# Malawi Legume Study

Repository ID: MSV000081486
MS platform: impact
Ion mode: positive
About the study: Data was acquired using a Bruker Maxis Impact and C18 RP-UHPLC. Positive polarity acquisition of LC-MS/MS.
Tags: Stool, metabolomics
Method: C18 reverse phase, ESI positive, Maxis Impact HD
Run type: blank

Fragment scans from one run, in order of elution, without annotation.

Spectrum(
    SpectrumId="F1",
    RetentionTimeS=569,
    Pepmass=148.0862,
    Mz=np.array([80.9487,91.0535,99.1036,122.9658,123.9359,123.9647,124.9687,132.0659,132.0835,133.9579,148.0872]),
    relInt=np.array([42,39,54,36,30,999,144,39,34,63,450])
)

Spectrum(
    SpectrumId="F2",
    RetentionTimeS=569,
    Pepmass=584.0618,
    Mz=np.array([81.0308,87.0451,195.9692,197.1113,215.1727,216.9224,261.8378,263.9574,274.1868,277.1733,313.2124,356.2480,399.9400,414.0147,559.8846,581.3625,582.3649,584.0673]),
    relInt=np.array([248,248,867,248,231,264,272,339,239,289,231,314,297,272,363,264,520,999])
)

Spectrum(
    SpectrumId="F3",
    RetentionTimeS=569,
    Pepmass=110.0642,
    Mz=np.array([99.5172,108.5036,110.0617]),
    relInt=np.array([319,206,999])
)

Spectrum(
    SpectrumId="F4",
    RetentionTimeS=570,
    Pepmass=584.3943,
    Mz=np.array([107.9636,157.1205,195.9710,206.1411,213.9715,216.9232,235.9673,263.9586,264.1434,279.1111,331.9519,368.8953,399.9369,494.8968,582.3703,582.8551,582.8891,584.3967]),
    relInt=np.array([99,118,311,133,123,86,138,382,89,94,104,84,195,217,883,321,259,999])
)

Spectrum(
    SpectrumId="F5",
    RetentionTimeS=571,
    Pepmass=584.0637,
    Mz=np.array([87.0432,181.0866,195.9677,200.1186,206.1386,213.9781,235.1568,235.9625,260.9973,261.9475,263.9564,311.0026,399.9435,467.9277,494.8950,553.4725,582.3680,584.0632]),
    relInt=np.array([178,82,101,82,90,200,85,115,107,96,150,93,153,134,200,90,999,482])
)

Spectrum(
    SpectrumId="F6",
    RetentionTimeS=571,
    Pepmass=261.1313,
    Mz=np.array([90.9789,124.0896,126.0248,137.0868,150.0150,158.9673,176.0810,191.1010,202.0244,202.1555,221.1557,245.1401,261.1337]),
    relInt=np.array([153,94,196,76,53,41,46,46,69,61,61,41,999])
)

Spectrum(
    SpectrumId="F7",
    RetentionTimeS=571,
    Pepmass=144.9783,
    Mz=np.array([85.0395,121.9320,121.9664,122.9676,123.9667,131.9627,133.9606]),
    relInt=np.array([22,19,999,24,24,175,19])
)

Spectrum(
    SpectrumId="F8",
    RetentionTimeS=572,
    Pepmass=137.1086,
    Mz=np.array([81.0797,122.0829,137.1062]),
    relInt=np.array([111,84,999])
)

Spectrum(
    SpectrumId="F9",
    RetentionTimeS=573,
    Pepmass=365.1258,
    Mz=np.array([90.9767,104.0010,105.0703,151.0804,158.9655,200.1407,213.0711,213.1297,223.0968,226.9577,233.1085,254.1285,292.1502,292.2792,295.8923,320.8639,363.1118,363.2433]),
    relInt=np.array([999,107,75,96,288,89,92,82,85,466,149,196,110,107,82,82,85,85])
)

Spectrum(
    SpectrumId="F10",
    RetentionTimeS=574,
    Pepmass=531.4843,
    Mz=np.array([90.9778,120.9846,158.9647,182.8984,190.0121,195.9742,213.9827,223.9539,226.9498,235.9632,295.1098,463.1754,528.3163,529.2296,529.3095,529.3743,529.4105,531.4863]),
    relInt=np.array([171,46,110,51,47,97,46,71,590,73,47,59,64,57,57,131,124,999])
)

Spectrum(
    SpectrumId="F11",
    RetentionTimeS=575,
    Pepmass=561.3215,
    Mz=np.array([90.9770,120.9980,158.9668,163.0046,170.0261,184.8895,190.0142,192.0639,195.9752,226.9511,233.0199,326.8923,359.3252,520.1951,531.1454,559.3844,559.5253,561.3229]),
    relInt=np.array([206,98,186,103,119,139,80,90,90,230,108,116,83,88,88,837,751,999])
)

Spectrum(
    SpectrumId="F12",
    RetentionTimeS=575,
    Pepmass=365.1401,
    Mz=np.array([90.9777,135.0914,147.0102,158.9470,158.9679,159.9661,162.9076,226.9525,241.1821,247.1359,255.1167,286.2528,296.8902,317.8719,320.7755,363.1631,363.2609,365.1371]),
    relInt=np.array([341,45,58,39,149,39,46,209,41,45,39,51,65,48,43,65,39,999])
)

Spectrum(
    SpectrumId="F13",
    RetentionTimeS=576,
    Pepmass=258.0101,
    Mz=np.array([87.9783,90.9767,104.0067,105.0028,108.9865,120.9824,133.0863,147.0157,173.9758,177.1124,187.0958,190.0215,191.0112,214.0974,217.1284,219.1639,256.2732,256.2991]),
    relInt=np.array([185,999,156,70,65,65,63,123,65,55,63,151,55,50,70,70,60,47])
)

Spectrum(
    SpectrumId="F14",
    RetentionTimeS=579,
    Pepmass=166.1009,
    Mz=np.array([81.0428,82.0467,83.0614,84.0459,97.9302,107.0628,109.0758,124.0876,125.0759,126.0749,126.0945,148.0852,149.0746,150.0776,151.0117,152.1175,164.0140,166.0990]),
    relInt=np.array([31,10,51,12,9,26,14,628,70,16,10,25,7,15,11,9,16,999])
)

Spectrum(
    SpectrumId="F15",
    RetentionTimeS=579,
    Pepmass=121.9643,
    Mz=np.array([82.0663,83.1882,103.6542,121.9658]),
    relInt=np.array([101,105,78,999])
)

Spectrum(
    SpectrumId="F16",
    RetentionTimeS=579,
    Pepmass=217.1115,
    Mz=np.array([80.9492,82.9446,90.9764,134.0722,140.0836,148.0148,148.0858,158.9594,161.1049,175.1031,186.1043]),
    relInt=np.array([999,157,925,256,198,223,173,165,173,157,198])
)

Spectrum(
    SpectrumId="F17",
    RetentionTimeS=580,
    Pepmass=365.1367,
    Mz=np.array([90.9767,101.0540,144.0111,158.9649,162.9997,163.0234,165.0592,184.8933,198.0791,226.9528,227.9541,236.0662,247.0369,298.9715,299.1234,300.2883,305.1665,365.1371]),
    relInt=np.array([739,65,50,411,58,58,67,90,65,400,50,50,58,96,48,50,71,999])
)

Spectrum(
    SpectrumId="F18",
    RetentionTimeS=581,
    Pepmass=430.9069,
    Mz=np.array([90.9775,147.0116,148.0110,158.9654,159.1002,187.9512,201.1240,226.9501,227.9493,295.8922,298.9808,303.9512,352.6858,362.9174,428.3067,428.3527,429.2173,429.2917]),
    relInt=np.array([286,91,49,221,49,51,54,999,84,51,56,54,46,44,166,58,67,408])
)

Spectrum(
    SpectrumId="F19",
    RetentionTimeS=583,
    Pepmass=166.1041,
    Mz=np.array([80.9464,83.0582,84.0439,107.0636,108.0844,124.0872,125.0830,132.0699,136.0987,147.0936,148.0873,149.0938]),
    relInt=np.array([25,16,29,21,27,999,157,24,28,26,112,30])
)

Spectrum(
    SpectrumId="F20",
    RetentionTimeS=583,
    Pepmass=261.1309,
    Mz=np.array([90.9744,91.9806,126.0241,132.9825,135.0020,135.0377,158.9447,175.0658,175.1076,203.0970,259.1494,261.1304]),
    relInt=np.array([122,43,176,66,36,66,52,41,41,59,68,999])
)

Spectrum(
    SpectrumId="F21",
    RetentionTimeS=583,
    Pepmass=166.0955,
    Mz=np.array([84.0474,85.0390,96.9216,107.0616,108.0043,108.0641,124.0867,125.0496,125.0859,126.0757,132.0690,137.1104,138.1012,147.0916,147.9955,148.0847,149.0870,166.0980]),
    relInt=np.array([27,15,14,29,16,9,639,11,77,22,12,11,12,33,10,26,23,999])
)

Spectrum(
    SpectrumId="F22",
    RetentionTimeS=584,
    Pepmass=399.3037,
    Mz=np.array([81.0407,83.0109,86.0080,90.9746,123.0427,129.0045,148.0262,152.9713,208.9105,225.1694,235.0129,241.1078,245.1671,301.0040,327.1835,397.1377,397.1997,397.4140]),
    relInt=np.array([589,640,538,615,666,538,999,666,538,564,692,538,640,743,589,589,794,794])
)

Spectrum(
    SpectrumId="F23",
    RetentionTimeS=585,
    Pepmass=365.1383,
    Mz=np.array([90.9765,102.0702,105.0024,158.9650,163.0001,192.0641,226.9518,229.1000,231.0632,233.0235,235.9657,282.9631,296.9950,307.1519,318.2719,350.1631,363.3358,365.1368]),
    relInt=np.array([274,29,28,136,51,49,293,35,44,33,28,29,30,65,30,32,31,999])
)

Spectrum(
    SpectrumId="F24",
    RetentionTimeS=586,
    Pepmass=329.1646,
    Mz=np.array([80.9458,90.9755,104.0048,123.0441,123.1145,137.0584,149.0609,158.9631,159.9681,184.0892,207.1277,213.9734,255.1281,282.8333,311.9785,327.2169,327.2495,329.1599]),
    relInt=np.array([67,154,53,73,61,53,93,116,53,77,93,67,108,63,59,100,61,999])
)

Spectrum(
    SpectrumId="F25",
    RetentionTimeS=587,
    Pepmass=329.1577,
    Mz=np.array([90.9774,95.0471,105.0021,124.0850,125.0182,158.9622,184.8871,195.9735,197.0836,207.0716,207.1256,225.1145,256.1411,278.7032,281.0998,283.1604,316.1625,329.1581]),
    relInt=np.array([349,55,54,77,46,55,39,41,41,47,104,44,39,52,41,47,42,999])
)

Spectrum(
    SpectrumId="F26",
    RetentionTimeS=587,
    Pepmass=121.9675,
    Mz=np.array([121.0762,121.9656,122.0732,122.0963]),
    relInt=np.array([93,803,201,999])
)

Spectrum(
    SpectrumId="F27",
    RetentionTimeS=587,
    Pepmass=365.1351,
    Mz=np.array([90.9771,91.9794,144.9075,158.9638,163.0722,184.8899,209.0797,211.1031,216.0179,218.9228,226.9527,226.9867,228.0742,243.1037,248.9331,297.1295,323.0859,365.1347]),
    relInt=np.array([352,38,46,299,38,83,64,40,37,34,164,32,43,44,44,47,35,999])
)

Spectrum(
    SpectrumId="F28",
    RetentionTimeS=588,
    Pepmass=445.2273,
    Mz=np.array([97.0624,149.0236,158.9635,169.0517,174.0092,190.0190,213.9810,226.9566,233.0271,239.0938,247.1352,311.9286,320.1866,331.9448,376.9098,399.2296,443.2661,443.3348]),
    relInt=np.array([63,70,66,70,75,115,120,122,156,75,77,75,68,113,72,192,90,999])
)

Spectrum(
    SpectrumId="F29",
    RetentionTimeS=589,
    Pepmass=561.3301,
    Mz=np.array([90.9761,139.0741,158.9643,163.9929,195.9699,199.0143,226.9529,242.0589,335.1902,354.8877,491.2612,513.3764,515.3163,559.3058,559.3824,559.5197,559.5927,561.3252]),
    relInt=np.array([115,57,73,62,85,55,153,66,65,57,73,55,122,107,805,719,79,999])
)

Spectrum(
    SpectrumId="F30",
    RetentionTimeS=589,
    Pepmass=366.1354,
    Mz=np.array([90.9757,104.0074,123.0792,162.0516,163.0007,164.0026,171.9978,184.8877,210.0907,215.0034,227.9544,232.0564,233.0271,242.1093,252.8768,271.2074,294.9367,366.1406]),
    relInt=np.array([793,330,299,392,937,330,309,453,361,227,268,227,803,247,237,206,237,999])
)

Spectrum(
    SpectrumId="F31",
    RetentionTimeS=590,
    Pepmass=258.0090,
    Mz=np.array([87.9781,90.9769,104.0085,105.0046,109.0748,133.0855,147.0173,148.0125,165.0853,185.0858,189.9616,190.0222,190.9069,191.0188,213.9998,256.1590,256.2273,256.2668]),
    relInt=np.array([342,999,158,67,54,59,122,103,47,52,74,248,142,211,59,56,63,47])
)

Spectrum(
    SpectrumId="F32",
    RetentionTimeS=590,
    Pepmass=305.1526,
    Mz=np.array([87.9775,91.0545,134.1012,147.0149,168.0415,170.0321,170.9703,190.0224,191.0179,192.0351,205.0591,258.0080,263.1263,263.2087,282.7488,287.1335,288.9099,303.1382]),
    relInt=np.array([512,425,287,275,999,837,462,574,287,375,349,824,275,337,337,325,437,500])
)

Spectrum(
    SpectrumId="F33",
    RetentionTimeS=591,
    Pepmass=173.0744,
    Mz=np.array([130.0598,173.0779]),
    relInt=np.array([87,999])
)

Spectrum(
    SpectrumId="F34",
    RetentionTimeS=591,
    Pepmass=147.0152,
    Mz=np.array([80.9495,82.9377,87.0155,104.0461,105.0019,105.9522,120.0996,121.9663,123.9645,124.9703,125.9689,130.0235,133.0628,133.9217,133.9579]),
    relInt=np.array([14,13,16,43,15,22,12,67,999,19,20,20,14,11,46])
)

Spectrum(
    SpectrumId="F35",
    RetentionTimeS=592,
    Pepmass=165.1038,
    Mz=np.array([81.0427,82.0641,83.0621,84.0431,94.0364,107.0519,110.0706,120.0712,123.0922,124.0875,125.0856,126.0882,136.0885,147.0945,148.0869]),
    relInt=np.array([23,54,62,117,30,28,31,27,20,999,87,29,29,45,110])
)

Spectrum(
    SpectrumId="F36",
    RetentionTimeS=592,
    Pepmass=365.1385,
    Mz=np.array([90.9764,111.0463,124.0857,158.9651,159.9646,162.9975,176.9547,184.8943,191.0233,223.0947,226.9505,239.1301,252.8749,253.0169,297.1169,307.1479,363.2158,365.1362]),
    relInt=np.array([237,43,29,330,36,76,29,28,50,33,310,32,50,34,33,33,62,999])
)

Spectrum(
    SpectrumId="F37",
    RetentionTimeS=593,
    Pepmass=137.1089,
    Mz=np.array([97.0792,119.0599,122.0828,137.1068]),
    relInt=np.array([64,71,42,999])
)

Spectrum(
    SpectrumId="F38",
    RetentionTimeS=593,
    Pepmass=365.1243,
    Mz=np.array([80.9470,90.9763,132.9903,158.9595,161.0191,162.9930,170.0323,172.0930,184.8915,216.9298,219.0049,226.9483,227.9556,294.9585,295.9014,299.0841,363.1508,363.2194]),
    relInt=np.array([95,999,95,141,95,164,133,126,282,122,103,660,145,111,172,107,130,290])
)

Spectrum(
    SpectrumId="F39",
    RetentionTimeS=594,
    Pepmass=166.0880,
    Mz=np.array([80.0571,82.0225,83.0626,84.0436,84.0804,109.0764,110.0997,124.0866,125.0753,125.0877,125.1122,126.0415,126.0902,131.0593,147.0924,148.0857,149.0831,151.0133]),
    relInt=np.array([18,30,27,39,27,28,24,999,97,101,32,27,30,19,19,96,19,23])
)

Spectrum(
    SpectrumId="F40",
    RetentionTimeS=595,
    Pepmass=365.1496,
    Mz=np.array([90.9763,95.0505,137.0889,151.0071,158.9649,163.0746,181.0842,184.8906,195.9658,226.9520,227.0303,227.9535,228.9610,297.1289,363.1524,363.1774,363.2135,363.2475]),
    relInt=np.array([595,70,74,83,730,92,172,74,74,999,101,80,92,83,129,162,101,83])
)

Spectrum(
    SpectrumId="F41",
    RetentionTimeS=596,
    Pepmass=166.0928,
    Mz=np.array([83.0607,84.0419,107.0440,107.0635,124.0627,124.0873,125.0790,126.0779,141.0696,148.0884,149.0802,151.0189]),
    relInt=np.array([22,62,15,19,50,999,113,16,28,181,20,27])
)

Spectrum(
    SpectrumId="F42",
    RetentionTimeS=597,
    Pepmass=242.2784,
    Mz=np.array([83.0845,90.9781,96.0787,107.9688,139.1095,173.0885,174.9387,182.0479,192.0902,193.0075]),
    relInt=np.array([431,465,482,999,310,275,448,362,517,310])
)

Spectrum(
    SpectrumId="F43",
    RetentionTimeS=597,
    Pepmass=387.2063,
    Mz=np.array([80.9469,83.0597,137.0568,152.9719,168.0396,168.9037,175.0031,183.0629,191.0256,212.0348,247.2429,259.1196,319.1172,341.1902,385.1875,385.2520,385.2895,387.2011]),
    relInt=np.array([134,53,53,65,91,63,57,105,61,57,57,57,77,176,59,227,172,999])
)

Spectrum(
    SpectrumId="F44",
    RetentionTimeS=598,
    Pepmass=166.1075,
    Mz=np.array([81.0415,83.0590,84.0447,85.0767,107.0162,109.0765,110.0599,114.0318,124.0472,124.0875,125.0843,132.0681,147.0788,148.0112,148.0854,149.0900,151.0100]),
    relInt=np.array([30,51,43,18,17,22,18,22,13,999,107,13,18,17,78,40,23])
)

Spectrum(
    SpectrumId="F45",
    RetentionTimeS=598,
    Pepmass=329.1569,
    Mz=np.array([77.0065,90.9773,95.0449,123.0421,153.9652,158.9625,165.1090,173.9985,190.9682,191.0350,193.0381,195.9669,207.1245,240.1811,255.1287,259.0030,271.0771,329.1573]),
    relInt=np.array([82,200,77,65,75,220,72,75,100,52,82,75,92,57,52,80,52,999])
)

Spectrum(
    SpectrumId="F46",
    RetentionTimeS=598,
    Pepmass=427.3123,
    Mz=np.array([89.0639,90.9758,122.9515,158.9653,181.0737,193.0757,195.9751,211.0914,226.9515,229.0330,230.0098,236.0950,263.2048,291.9858,332.3411,398.2428,425.2124,425.2892]),
    relInt=np.array([185,904,152,477,140,152,225,152,971,146,152,196,157,157,163,157,999,314])
)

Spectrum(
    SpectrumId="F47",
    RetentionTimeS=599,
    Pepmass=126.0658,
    Mz=np.array([84.0613,126.0670]),
    relInt=np.array([86,999])
)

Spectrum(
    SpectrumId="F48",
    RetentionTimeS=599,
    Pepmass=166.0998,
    Mz=np.array([84.0455,107.0619,110.0598,122.0840,123.0922,124.0872,125.0700,125.0902,126.0746,148.0833,149.0807,150.0685,151.1002,166.0974]),
    relInt=np.array([44,25,20,23,30,990,81,74,21,62,29,19,15,999])
)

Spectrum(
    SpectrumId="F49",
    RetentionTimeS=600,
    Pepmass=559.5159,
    Mz=np.array([78.9774,90.9759,111.1053,158.9634,184.9907,223.0869,226.9460,235.1596,239.1174,263.0238,325.1302,409.6527,414.9676,457.2774,515.3076,557.3663,557.4267,559.5169]),
    relInt=np.array([166,239,93,152,84,82,180,79,84,93,82,115,90,194,115,90,104,999])
)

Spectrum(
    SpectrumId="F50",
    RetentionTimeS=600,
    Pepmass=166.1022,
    Mz=np.array([81.0421,83.0589,84.0449,93.0581,107.0610,107.9681,123.0809,124.0450,124.0868,125.0695,125.0906,137.1066,148.0600,148.0832,149.0697,151.0156]),
    relInt=np.array([38,29,61,13,17,11,16,26,999,82,63,13,12,102,17,16])
)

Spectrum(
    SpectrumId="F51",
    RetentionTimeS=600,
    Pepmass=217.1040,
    Mz=np.array([80.9480,90.9765,118.0635,119.0832,134.0725,177.0949,199.1237,217.1070]),
    relInt=np.array([224,107,27,32,26,32,35,999])
)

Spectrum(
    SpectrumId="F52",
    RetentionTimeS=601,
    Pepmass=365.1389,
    Mz=np.array([90.9767,141.0905,151.0738,155.1073,158.9645,162.9997,170.0474,199.0686,226.9501,227.9534,230.9900,233.9384,305.1376,309.1780,363.1718,363.2112,363.2568,365.1384]),
    relInt=np.array([258,23,21,24,203,29,24,30,313,40,22,32,29,28,68,69,29,999])
)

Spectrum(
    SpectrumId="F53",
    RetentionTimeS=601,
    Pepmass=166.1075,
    Mz=np.array([81.0426,83.0602,84.0439,107.0628,108.0047,124.0876,125.0844,148.0864,149.0804,159.0523]),
    relInt=np.array([31,44,39,19,20,999,122,182,25,17])
)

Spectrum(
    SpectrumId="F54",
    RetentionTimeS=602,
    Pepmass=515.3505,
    Mz=np.array([90.9803,123.0462,213.9787,233.0262,300.0316,325.1631,329.1706,399.9289,432.0046,448.9768,500.9472,512.8618,513.1717,513.2627,513.3059,513.3405,513.5037,515.3560]),
    relInt=np.array([165,94,74,80,88,88,135,165,94,102,83,85,83,110,77,77,83,999])
)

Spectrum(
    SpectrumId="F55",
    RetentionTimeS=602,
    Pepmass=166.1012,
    Mz=np.array([79.0545,81.0453,83.0609,84.0463,95.0845,97.0772,107.0590,108.0455,110.0735,124.0871,125.0703,125.0887,126.0811,127.0492,148.0877,150.1252,151.0125,166.0980]),
    relInt=np.array([10,14,15,72,7,11,7,11,9,549,44,54,16,14,67,10,36,999])
)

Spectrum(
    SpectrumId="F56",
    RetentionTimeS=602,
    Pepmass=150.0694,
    Mz=np.array([80.9503,91.0526,91.0711,109.0815,121.0832,133.0753,135.0888,141.0635]),
    relInt=np.array([999,815,632,428,489,632,489,367])
)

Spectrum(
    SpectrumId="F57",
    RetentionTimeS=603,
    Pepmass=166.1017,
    Mz=np.array([83.0612,84.0558,97.0757,107.0597,124.0874,125.0705,125.0826,125.1055,126.0540,148.0856,149.0852,150.0725]),
    relInt=np.array([103,30,20,81,999,76,85,24,19,80,53,30])
)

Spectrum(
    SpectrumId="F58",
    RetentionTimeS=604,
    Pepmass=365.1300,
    Mz=np.array([90.9780,104.0091,118.0641,123.0393,157.0927,158.9652,179.0687,211.0565,226.9507,253.9281,259.0887,295.1236,301.1003,319.1562,363.1786,363.2114,363.2439,363.2953]),
    relInt=np.array([727,52,66,72,75,487,52,54,999,54,59,134,66,66,213,63,140,54])
)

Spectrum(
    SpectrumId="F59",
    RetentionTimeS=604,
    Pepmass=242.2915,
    Mz=np.array([85.0994,90.9740,107.9659,139.0481,175.0347,175.1207,175.9945,181.1384,195.9734,201.1360,203.0014,215.0869]),
    relInt=np.array([465,757,448,379,809,413,413,586,999,603,396,344])
)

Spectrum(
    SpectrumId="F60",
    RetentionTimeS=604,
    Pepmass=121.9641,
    Mz=np.array([79.8883,80.9409,97.0778,121.9655]),
    relInt=np.array([90,176,145,999])
)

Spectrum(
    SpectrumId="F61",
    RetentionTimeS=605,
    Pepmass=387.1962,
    Mz=np.array([111.0406,123.0337,147.0162,151.0130,151.9762,155.0777,184.8882,190.0213,215.0005,218.9299,233.0192,298.0848,309.0528,341.1924,367.2000,385.1126,385.2572,387.1965]),
    relInt=np.array([54,48,42,48,40,62,78,48,48,50,42,51,39,70,39,42,349,999])
)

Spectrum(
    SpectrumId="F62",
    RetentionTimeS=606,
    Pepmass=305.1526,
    Mz=np.array([91.0535,97.0756,104.0068,148.0088,151.0117,168.0391,169.0370,170.0298,189.9864,190.0185,191.0119,239.0061,245.1139,258.0146,263.1401,303.1060,303.1407,305.1562]),
    relInt=np.array([97,76,82,231,109,383,91,328,143,486,94,128,88,203,79,88,200,999])
)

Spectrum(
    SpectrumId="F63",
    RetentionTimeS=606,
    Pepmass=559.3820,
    Mz=np.array([81.0310,107.9662,117.9700,134.9551,170.9644,226.9557,284.8136,289.1763,469.3258,473.9496,489.2497,515.3049,518.9851,556.3791,557.3965,557.4433,557.4853,559.3821]),
    relInt=np.array([69,66,95,114,107,85,66,90,76,69,66,137,69,83,73,92,80,999])
)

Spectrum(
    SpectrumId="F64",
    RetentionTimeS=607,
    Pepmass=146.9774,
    Mz=np.array([100.9481,105.9540,118.0887,120.0767,121.9668,122.9696,123.9650,124.9695,130.0213,133.0327,133.9652,146.9788]),
    relInt=np.array([25,22,18,18,103,13,999,19,17,15,20,110])
)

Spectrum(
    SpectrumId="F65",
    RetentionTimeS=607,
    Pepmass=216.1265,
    Mz=np.array([80.9473,87.9780,90.9783,132.9856,134.0685,148.0099,148.9417,158.0744,163.1446,176.1160,177.1190,200.0874,201.1332]),
    relInt=np.array([876,259,999,259,321,308,234,259,210,333,420,271,370])
)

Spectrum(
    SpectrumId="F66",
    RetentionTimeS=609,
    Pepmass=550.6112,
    Mz=np.array([87.0428,90.9759,101.0729,122.9797,184.8882,185.9841,205.0541,286.9890,291.0796,298.3314,311.1413,392.9391,414.3191,418.2921,421.1473,547.2756,548.3022,548.3785]),
    relInt=np.array([574,999,680,553,574,702,680,574,574,744,595,638,595,595,680,574,723,935])
)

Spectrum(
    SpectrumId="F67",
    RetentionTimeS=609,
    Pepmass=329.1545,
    Mz=np.array([87.9731,90.9775,95.0448,124.0869,126.0208,148.0072,149.0622,158.9617,176.0285,191.0162,191.9913,197.0807,207.1266,255.1276,286.0785,289.0163,326.9610,327.2094]),
    relInt=np.array([189,432,252,216,216,513,252,414,216,999,360,207,576,216,207,225,225,207])
)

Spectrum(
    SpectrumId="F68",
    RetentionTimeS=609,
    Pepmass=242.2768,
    Mz=np.array([90.9760,107.9702,135.0869,149.1341,152.9609,173.9850,175.9532,184.9839,186.1286,195.9703,199.1018,201.1109,203.1148,213.9922]),
    relInt=np.array([212,412,212,312,300,312,237,375,400,999,400,250,262,375])
)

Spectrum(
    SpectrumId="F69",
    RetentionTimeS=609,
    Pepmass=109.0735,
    Mz=np.array([107.9677,108.0567,108.0810,108.9713,109.0769]),
    relInt=np.array([41,41,120,54,999])
)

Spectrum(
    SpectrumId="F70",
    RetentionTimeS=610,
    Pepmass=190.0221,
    Mz=np.array([87.9780,90.9788,103.9869,104.0082,105.9886,108.0531,122.0207,132.0821,146.9218,147.0058,147.0453,147.9302,149.0849,150.0595,150.0915,156.0594,172.0869,173.0661]),
    relInt=np.array([675,85,79,999,82,76,79,90,121,178,56,76,124,71,62,59,56,68])
)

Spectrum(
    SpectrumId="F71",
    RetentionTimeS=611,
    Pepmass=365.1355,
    Mz=np.array([90.9778,101.0724,123.0426,158.9426,158.9639,163.0002,168.0399,213.9812,226.8744,226.9514,231.0627,233.0243,291.1601,305.1196,347.1486,363.1773,363.2227,365.1347]),
    relInt=np.array([306,29,34,33,209,40,37,31,38,428,37,30,25,23,31,64,26,999])
)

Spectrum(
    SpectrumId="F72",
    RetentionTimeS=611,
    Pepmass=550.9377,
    Mz=np.array([87.0430,107.9762,190.1350,209.0823,213.0140,226.9476,279.1554,298.3443,299.3447,345.2368,348.1338,349.1688,386.9691,408.9323,440.9878,504.9327,507.9453,549.3003]),
    relInt=np.array([999,580,516,838,548,903,467,612,548,596,500,548,516,644,516,822,741,612])
)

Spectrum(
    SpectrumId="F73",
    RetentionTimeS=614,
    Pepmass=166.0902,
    Mz=np.array([81.0273,82.0472,83.0665,85.0386,106.9045,107.9687,123.0803,124.0546,124.0864,125.0756,127.0467,142.0681,147.0870,148.0855,149.0753,149.0951,150.0641]),
    relInt=np.array([28,30,27,19,16,17,15,31,999,160,18,24,23,79,22,40,16])
)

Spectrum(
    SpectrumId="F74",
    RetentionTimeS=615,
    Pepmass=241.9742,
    Mz=np.array([86.1066,87.9764,90.9698,107.9628,111.0559,119.0575,152.9646,170.0940,174.0987,191.9999,195.9726]),
    relInt=np.array([576,422,711,500,480,480,999,461,442,576,941])
)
